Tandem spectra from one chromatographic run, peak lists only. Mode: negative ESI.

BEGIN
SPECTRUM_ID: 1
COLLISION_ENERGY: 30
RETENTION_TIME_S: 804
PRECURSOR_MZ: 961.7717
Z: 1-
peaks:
408.133: 98.2;
501.072: 87.4;
588.845: 86.1;
718.129: 100.0
END

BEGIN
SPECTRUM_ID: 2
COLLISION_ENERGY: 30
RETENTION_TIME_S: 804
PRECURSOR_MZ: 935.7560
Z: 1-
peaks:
90.861: 83.0;
99.918: 75.0;
113.895: 75.7;
147.869: 79.2;
164.168: 72.8;
164.900: 77.6;
261.319: 83.3;
300.944: 76.2;
337.243: 92.5;
356.368: 83.5;
410.426: 86.3;
501.796: 85.3;
738.630: 94.1;
918.660: 100.0
END

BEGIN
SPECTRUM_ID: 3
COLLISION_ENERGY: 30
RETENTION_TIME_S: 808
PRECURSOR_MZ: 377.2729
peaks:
104.954: 100.0;
112.985: 14.3;
121.040: 6.1;
126.048: 6.5;
145.965: 6.3;
150.985: 6.6;
184.945: 6.7;
190.837: 6.4
END

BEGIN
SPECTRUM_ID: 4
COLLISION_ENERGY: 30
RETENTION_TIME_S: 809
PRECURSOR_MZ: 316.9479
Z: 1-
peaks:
112.985: 100.0
END

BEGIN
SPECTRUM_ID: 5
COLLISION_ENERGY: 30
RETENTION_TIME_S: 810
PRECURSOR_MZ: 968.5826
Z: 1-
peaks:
112.985: 100.0;
148.808: 23.9;
148.814: 19.2;
148.819: 33.9;
148.825: 36.1;
148.831: 88.8;
148.838: 23.5;
148.843: 29.3;
148.849: 33.5;
148.855: 19.5;
378.965: 18.9;
472.456: 21.2;
864.474: 18.2;
878.870: 20.1
END

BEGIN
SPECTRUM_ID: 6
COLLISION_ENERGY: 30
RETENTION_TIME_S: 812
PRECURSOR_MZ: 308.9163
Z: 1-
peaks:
104.954: 100.0;
112.985: 15.6;
152.084: 6.8;
193.236: 4.8;
209.154: 6.5;
233.037: 4.5
END

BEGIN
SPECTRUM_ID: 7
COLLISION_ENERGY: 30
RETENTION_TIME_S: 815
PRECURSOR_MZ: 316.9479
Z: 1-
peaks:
112.985: 100.0
END

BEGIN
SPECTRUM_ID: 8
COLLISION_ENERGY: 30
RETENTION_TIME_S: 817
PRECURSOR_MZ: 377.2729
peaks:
104.931: 6.3;
104.954: 100.0;
112.985: 16.9;
191.024: 5.1;
195.789: 5.8;
227.192: 7.3;
343.195: 5.8
END

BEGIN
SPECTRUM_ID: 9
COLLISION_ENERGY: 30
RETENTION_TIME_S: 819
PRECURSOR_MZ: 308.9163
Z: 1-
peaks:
99.008: 4.6;
104.954: 100.0;
112.985: 11.9;
126.905: 3.7;
152.084: 5.3;
162.105: 3.5;
187.868: 3.4;
209.154: 5.1
END

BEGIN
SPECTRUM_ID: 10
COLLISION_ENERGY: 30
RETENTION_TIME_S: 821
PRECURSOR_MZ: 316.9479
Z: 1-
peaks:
112.985: 100.0
END

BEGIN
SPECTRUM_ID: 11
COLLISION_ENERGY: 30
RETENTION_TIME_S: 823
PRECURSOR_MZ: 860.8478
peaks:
112.985: 2.1;
148.832: 4.0;
168.043: 2.7;
248.961: 5.3;
281.248: 100.0;
283.264: 5.6;
309.280: 3.2;
311.295: 38.4;
536.373: 4.2;
800.617: 7.1
END

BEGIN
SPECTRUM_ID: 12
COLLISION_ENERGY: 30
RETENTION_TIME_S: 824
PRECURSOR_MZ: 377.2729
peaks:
78.948: 6.0;
104.954: 100.0;
112.985: 13.5;
365.983: 6.1
END

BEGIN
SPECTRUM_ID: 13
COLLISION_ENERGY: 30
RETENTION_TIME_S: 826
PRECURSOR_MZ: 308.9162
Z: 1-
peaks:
83.050: 4.4;
99.008: 4.4;
102.956: 8.9;
104.954: 100.0;
112.985: 14.0;
126.904: 6.2;
209.154: 6.6;
260.016: 4.1;
280.896: 4.6;
281.239: 5.1
END

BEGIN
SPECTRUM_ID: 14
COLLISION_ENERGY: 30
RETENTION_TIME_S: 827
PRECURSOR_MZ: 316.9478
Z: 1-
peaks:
112.985: 100.0;
173.487: 2.6
END

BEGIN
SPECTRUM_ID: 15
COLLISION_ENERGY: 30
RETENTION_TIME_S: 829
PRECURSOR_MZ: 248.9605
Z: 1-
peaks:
112.985: 100.0;
173.491: 2.5
END

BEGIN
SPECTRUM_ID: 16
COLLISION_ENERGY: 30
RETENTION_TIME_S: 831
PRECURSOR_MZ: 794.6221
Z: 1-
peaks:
81.105: 9.5;
117.016: 10.5;
219.065: 10.4;
253.016: 9.7;
389.455: 9.1;
554.144: 9.9;
764.573: 21.1;
779.598: 100.0
END

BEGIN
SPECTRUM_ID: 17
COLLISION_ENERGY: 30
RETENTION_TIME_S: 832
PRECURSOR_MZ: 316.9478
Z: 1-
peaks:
112.985: 100.0
END

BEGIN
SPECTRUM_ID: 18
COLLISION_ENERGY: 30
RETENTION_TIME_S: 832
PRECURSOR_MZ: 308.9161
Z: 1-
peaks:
104.954: 100.0;
112.985: 7.3;
152.084: 6.1;
161.925: 5.1;
165.091: 4.9
END

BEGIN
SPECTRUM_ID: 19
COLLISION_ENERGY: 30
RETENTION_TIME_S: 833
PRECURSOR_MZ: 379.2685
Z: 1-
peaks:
146.961: 31.6;
152.938: 14.4;
174.956: 100.0;
212.913: 14.6;
311.167: 18.0
END

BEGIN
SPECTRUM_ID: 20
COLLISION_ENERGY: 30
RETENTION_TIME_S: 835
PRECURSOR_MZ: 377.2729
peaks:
104.954: 100.0;
112.985: 28.8;
115.925: 7.1;
331.148: 7.4
END

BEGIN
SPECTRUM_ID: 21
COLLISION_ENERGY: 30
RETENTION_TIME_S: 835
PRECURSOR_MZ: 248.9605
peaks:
112.985: 100.0
END

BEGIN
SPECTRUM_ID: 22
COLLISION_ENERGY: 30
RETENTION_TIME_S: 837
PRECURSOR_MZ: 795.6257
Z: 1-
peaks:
148.818: 32.4;
148.830: 62.4;
415.381: 14.4;
425.327: 13.9;
461.869: 15.4;
516.141: 14.8;
622.697: 14.5;
652.370: 15.2;
780.603: 100.0
END

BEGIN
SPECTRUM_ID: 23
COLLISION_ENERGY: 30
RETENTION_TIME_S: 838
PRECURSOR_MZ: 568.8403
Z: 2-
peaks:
78.261: 13.4;
92.928: 29.3;
97.649: 14.4;
102.956: 34.0;
170.943: 14.7;
173.489: 49.7;
187.127: 12.7;
187.831: 13.5;
228.903: 100.0;
238.931: 41.0;
296.890: 40.0;
306.918: 14.7;
604.024: 12.4;
979.898: 13.1
END

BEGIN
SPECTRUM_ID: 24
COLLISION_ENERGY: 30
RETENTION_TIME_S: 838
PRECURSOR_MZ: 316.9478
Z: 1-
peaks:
112.985: 100.0
END

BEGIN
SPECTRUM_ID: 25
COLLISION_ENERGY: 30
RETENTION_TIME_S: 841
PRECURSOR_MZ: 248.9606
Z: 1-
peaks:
112.985: 100.0
END

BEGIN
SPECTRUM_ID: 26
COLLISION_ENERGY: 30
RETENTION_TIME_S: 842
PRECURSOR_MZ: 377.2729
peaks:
104.954: 100.0;
112.985: 21.0;
148.813: 13.1;
148.829: 23.6;
198.994: 8.2;
299.142: 9.4;
319.260: 6.5
END

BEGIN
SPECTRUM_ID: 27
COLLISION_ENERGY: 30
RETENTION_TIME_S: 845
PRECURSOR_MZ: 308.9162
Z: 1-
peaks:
83.107: 3.8;
104.954: 100.0;
112.985: 12.6;
209.155: 5.0
END

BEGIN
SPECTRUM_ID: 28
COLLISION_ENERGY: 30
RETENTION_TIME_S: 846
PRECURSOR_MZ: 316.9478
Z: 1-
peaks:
112.985: 100.0
END

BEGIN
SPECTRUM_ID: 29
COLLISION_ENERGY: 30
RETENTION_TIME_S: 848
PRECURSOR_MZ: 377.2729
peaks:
104.954: 100.0;
112.985: 14.8;
137.031: 5.0;
148.821: 9.1;
148.827: 7.3;
148.833: 31.9;
148.839: 8.7;
148.845: 10.7;
148.851: 8.3;
333.968: 5.2
END

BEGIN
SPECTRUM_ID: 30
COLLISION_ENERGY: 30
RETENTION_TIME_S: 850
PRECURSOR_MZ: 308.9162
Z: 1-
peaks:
89.897: 3.9;
102.956: 4.5;
104.954: 100.0;
112.943: 4.6;
112.985: 14.0;
137.096: 3.4;
159.950: 3.5;
201.875: 3.4
END

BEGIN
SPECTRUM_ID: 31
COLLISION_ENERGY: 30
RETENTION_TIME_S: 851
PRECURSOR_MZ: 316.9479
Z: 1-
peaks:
112.985: 100.0
END

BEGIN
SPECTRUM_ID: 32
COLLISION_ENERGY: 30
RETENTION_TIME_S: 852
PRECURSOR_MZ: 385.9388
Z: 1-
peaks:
112.985: 100.0;
113.989: 47.9;
145.930: 7.3;
232.083: 8.6;
355.035: 8.3
END

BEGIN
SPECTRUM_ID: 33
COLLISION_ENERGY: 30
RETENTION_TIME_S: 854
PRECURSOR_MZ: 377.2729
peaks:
102.956: 6.1;
104.954: 100.0;
112.985: 16.1;
128.876: 4.0;
172.940: 6.6;
373.322: 4.3
END

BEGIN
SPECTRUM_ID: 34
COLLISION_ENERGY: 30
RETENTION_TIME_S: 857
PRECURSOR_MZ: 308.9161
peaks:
103.860: 3.2;
104.954: 100.0;
112.985: 12.4;
209.155: 6.4;
219.143: 3.7;
302.226: 3.6
END

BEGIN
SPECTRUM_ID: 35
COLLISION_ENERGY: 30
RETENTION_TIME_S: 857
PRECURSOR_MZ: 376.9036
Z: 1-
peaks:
81.055: 5.3;
83.014: 3.9;
104.954: 100.0;
112.985: 16.7;
118.035: 4.2;
126.148: 4.6;
183.191: 4.2;
316.115: 4.5;
339.086: 4.4;
344.346: 4.8
END

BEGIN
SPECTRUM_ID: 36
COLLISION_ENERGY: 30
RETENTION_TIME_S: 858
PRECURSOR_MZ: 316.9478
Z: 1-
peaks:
112.985: 100.0
END

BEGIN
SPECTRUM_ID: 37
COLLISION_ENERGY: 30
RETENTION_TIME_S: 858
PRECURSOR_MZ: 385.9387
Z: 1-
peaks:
75.051: 23.4;
112.985: 100.0;
113.989: 71.2;
220.011: 19.5;
305.814: 21.5
END

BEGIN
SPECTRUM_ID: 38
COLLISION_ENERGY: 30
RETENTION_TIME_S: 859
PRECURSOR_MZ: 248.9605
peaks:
112.985: 100.0
END

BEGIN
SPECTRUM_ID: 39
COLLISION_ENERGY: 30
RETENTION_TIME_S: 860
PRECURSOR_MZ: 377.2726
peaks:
148.814: 28.3;
148.832: 100.0;
148.844: 38.0;
148.878: 23.5;
253.884: 16.2
END

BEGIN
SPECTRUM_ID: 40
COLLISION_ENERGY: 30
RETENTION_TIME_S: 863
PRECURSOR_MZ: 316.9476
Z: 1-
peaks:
112.985: 100.0
END

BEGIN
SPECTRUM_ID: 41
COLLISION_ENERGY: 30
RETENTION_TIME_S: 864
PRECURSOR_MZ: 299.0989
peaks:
99.004: 18.8;
136.820: 17.3;
147.006: 16.8;
154.947: 37.0;
196.994: 100.0;
206.766: 17.8;
239.041: 26.7
END

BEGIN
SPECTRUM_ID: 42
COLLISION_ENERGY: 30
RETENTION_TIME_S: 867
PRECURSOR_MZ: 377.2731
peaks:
104.954: 46.0;
117.851: 30.4;
143.929: 27.3;
148.812: 49.9;
148.830: 100.0;
149.151: 30.6;
161.925: 30.2;
280.818: 30.5
END

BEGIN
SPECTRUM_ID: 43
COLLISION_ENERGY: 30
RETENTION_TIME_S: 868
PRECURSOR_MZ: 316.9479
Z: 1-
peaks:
112.985: 100.0
END

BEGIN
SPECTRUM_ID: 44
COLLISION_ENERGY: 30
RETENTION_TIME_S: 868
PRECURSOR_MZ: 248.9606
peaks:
112.985: 100.0
END

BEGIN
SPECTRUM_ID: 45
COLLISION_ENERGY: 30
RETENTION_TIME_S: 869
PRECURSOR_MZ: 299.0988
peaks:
154.947: 61.5;
196.994: 100.0;
222.785: 21.4;
239.041: 38.1
END

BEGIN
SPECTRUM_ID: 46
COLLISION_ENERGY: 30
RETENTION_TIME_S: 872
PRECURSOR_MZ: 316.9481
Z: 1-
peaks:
112.985: 100.0
END

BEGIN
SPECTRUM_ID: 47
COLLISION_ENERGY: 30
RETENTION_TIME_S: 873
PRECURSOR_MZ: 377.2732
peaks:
104.953: 36.2;
148.818: 41.5;
148.830: 100.0;
148.848: 49.0
END

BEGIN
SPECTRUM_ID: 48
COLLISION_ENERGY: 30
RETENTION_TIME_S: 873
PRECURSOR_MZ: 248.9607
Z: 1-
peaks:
112.985: 100.0
END

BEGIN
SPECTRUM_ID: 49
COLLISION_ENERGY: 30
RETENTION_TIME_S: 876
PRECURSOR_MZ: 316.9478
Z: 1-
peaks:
112.985: 100.0
END

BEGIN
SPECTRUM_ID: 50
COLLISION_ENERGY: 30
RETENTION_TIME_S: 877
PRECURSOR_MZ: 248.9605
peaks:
112.985: 100.0
END

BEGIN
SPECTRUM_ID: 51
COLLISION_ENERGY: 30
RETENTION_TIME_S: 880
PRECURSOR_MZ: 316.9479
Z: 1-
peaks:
112.985: 100.0
END

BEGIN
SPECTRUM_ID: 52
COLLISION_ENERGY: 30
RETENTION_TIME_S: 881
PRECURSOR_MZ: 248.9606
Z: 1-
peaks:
112.985: 100.0
END

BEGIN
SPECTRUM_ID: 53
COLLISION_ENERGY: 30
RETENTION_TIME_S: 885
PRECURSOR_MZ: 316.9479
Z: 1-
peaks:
112.985: 100.0
END

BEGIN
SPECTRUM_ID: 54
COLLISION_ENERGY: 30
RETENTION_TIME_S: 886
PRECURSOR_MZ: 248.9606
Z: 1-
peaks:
112.985: 100.0
END

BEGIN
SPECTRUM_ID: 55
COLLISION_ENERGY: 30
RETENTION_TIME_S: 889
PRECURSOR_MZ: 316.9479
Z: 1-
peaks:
112.985: 100.0;
173.485: 2.7
END

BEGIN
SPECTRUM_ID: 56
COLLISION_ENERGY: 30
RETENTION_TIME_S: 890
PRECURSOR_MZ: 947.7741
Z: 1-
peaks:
108.895: 14.1;
115.892: 12.9;
148.812: 15.7;
148.818: 16.6;
148.823: 22.0;
148.829: 35.3;
148.836: 47.8;
148.841: 28.9;
148.848: 15.9;
148.854: 16.9;
155.121: 13.0;
494.098: 13.6;
843.920: 13.8;
947.772: 100.0
END

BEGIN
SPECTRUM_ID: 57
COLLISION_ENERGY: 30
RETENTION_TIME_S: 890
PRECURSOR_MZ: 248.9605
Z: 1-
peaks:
112.985: 100.0
END

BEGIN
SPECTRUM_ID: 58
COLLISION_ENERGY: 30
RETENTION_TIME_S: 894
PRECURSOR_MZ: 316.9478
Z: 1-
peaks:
112.985: 100.0
END

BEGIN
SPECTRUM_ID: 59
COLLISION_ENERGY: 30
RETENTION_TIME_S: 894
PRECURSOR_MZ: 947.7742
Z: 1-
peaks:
88.000: 3.6;
105.047: 3.8;
115.113: 3.5;
326.017: 4.0;
424.194: 3.6;
650.690: 4.3;
692.149: 3.4;
731.765: 16.4;
784.129: 3.6;
794.541: 3.7;
947.773: 100.0
END

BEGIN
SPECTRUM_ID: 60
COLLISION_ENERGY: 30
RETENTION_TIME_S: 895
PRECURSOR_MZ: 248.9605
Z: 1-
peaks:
112.985: 100.0
END

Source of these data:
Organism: Helicoverpa armigera
Mass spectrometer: Thermo Fusion Tribrid Orbitrap
Time: early response (0.5-6 h)
Treatment: artificial diet (control)
Method: negative mode
Medium: artificial diet
Material: whole larvae
Sample: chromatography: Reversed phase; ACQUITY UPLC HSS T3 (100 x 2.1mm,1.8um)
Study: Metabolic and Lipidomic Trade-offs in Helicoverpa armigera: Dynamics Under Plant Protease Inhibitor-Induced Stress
